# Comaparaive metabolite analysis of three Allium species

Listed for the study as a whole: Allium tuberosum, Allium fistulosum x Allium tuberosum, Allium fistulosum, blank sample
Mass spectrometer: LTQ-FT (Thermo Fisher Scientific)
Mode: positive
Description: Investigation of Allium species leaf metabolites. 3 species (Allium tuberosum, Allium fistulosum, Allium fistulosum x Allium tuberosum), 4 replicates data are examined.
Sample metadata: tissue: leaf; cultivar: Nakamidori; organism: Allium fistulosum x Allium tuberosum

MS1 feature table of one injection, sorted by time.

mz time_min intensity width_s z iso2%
316.284 36.59 6.9e4 13 - -
609.257 36.62 4.7e4 10 - -
378.039 36.65 4.5e4 39 - -
610.294 36.65 3.8e4 89 - -
506.174 36.68 8.7e4 7 - -
810.875 36.68 5.5e4 90 - -
253.123 36.68 1.4e4 10 - -
764.207 36.70 8.9e4 10 - -
762.210 36.70 8.6e4 10 - -
294.112 36.70 6.6e4 10 - -
505.178 36.70 5.0e4 10 - -
376.030 36.70 2.5e4 118 - -
1123.675 36.73 6.4e4 15 1 -
404.206 36.73 5.9e4 8 - -
811.375 36.73 2.0e4 92 - -
435.063 36.76 3.8e4 16 - -
1139.651 36.76 3.1e4 26 - -
378.025 36.79 3.0e4 33 - -
349.131 36.81 4.6e4 14 - -
810.375 36.81 4.2e4 194 - -
280.248 36.86 7.2e4 17 - -
476.277 36.86 5.6e4 8 - -
294.264 36.86 3.7e4 14 - -
391.108 36.86 3.3e4 14 - -
551.424 36.86 3.0e4 11 - -
224.012 36.89 6.7e4 47 - -
381.036 36.89 4.2e4 340 - -
357.014 36.89 3.0e4 8 - -
609.240 36.89 1.7e4 43 - -
253.107 36.91 4.9e4 11 - -
271.188 36.91 2.8e4 12 - -
818.914 36.91 1.8e4 6 - -
464.129 36.94 3.0e4 14 - -
609.310 36.94 2.0e4 50 - -
611.168 36.97 2.7e4 26 - -
694.401 36.97 2.4e4 7 - -
377.995 36.97 1.9e4 19 - -
677.374 37.00 6.5e4 10 1 -
1105.298 37.00 4.0e4 10 1 -
237.047 37.00 2.5e4 12 - -
604.041 37.00 2.3e4 22 - -
207.525 37.02 9.3e4 10 - -
336.968 37.02 8.5e4 13 - -
845.318 37.02 8.4e4 14 1 -
1455.754 37.02 4.2e4 14 1 -
1092.319 37.02 3.8e4 19 - -
1105.798 37.05 9.8e4 15 - -
316.285 37.05 8.5e4 12 1 -
573.005 37.05 8.2e4 8 - -
278.070 37.05 7.7e4 10 - -
1105.548 37.05 6.3e4 15 1 -
382.022 37.05 5.9e4 8 - -
376.042 37.05 4.8e4 46 - -
1456.423 37.05 4.7e4 18 - -
810.382 37.05 4.3e4 10 - -
1092.067 37.05 4.1e4 21 2 -
376.032 37.05 3.0e4 55 - -
552.428 37.05 2.3e4 52 - -
238.043 37.05 2.1e4 13 - -
278.070 37.08 6.8e4 10 - -
1456.089 37.08 5.4e4 17 - -
237.039 37.08 3.1e4 13 - -
378.029 37.08 2.4e4 39 - -
818.413 37.08 2.1e4 24 - -
505.207 37.08 2.0e4 9 - -
380.036 37.08 2.0e4 35 - -
653.255 37.10 7.4e4 9 2 -
810.844 37.10 1.8e4 31 - -
1106.049 37.13 6.1e4 23 - -
464.130 37.13 3.2e4 18 - -
723.431 37.17 9.7e4 11 1 -
1032.574 37.17 7.6e4 11 1 -
869.490 37.17 7.2e4 11 1 -
1115.471 37.17 6.2e4 11 1 -
227.983 37.17 1.7e4 18 - -
811.381 37.26 1.9e4 33 - -
962.796 37.30 3.6e4 54 - -
539.617 37.30 2.0e4 10 - -
617.420 37.33 9.0e4 14 1 -
1118.727 37.33 6.2e4 643 - -
378.039 37.33 3.7e4 67 1 -
962.546 37.40 5.8e4 33 - -
610.294 37.40 3.6e4 91 - -
541.281 37.40 2.9e4 35 - -
315.089 37.43 3.7e4 46 - -
269.808 37.43 1.7e4 50 - -
1120.730 37.43 1.7e4 83 - -
223.064 37.43 1.7e4 25 - -
227.983 37.43 1.4e4 17 - -
568.427 37.46 3.2e4 31 - -
476.277 37.46 2.9e4 10 - -
702.214 37.49 1.4e4 29 - -
308.000 37.53 2.7e4 41 - -
756.109 37.53 1.8e4 12 - -
810.433 37.56 5.4e4 237 - -
483.050 37.56 1.4e4 13 - -
237.044 37.59 6.9e4 11 - -
518.324 37.65 1.0e5 11 - -
237.044 37.65 7.1e4 9 - -
845.317 37.65 3.2e4 19 - -
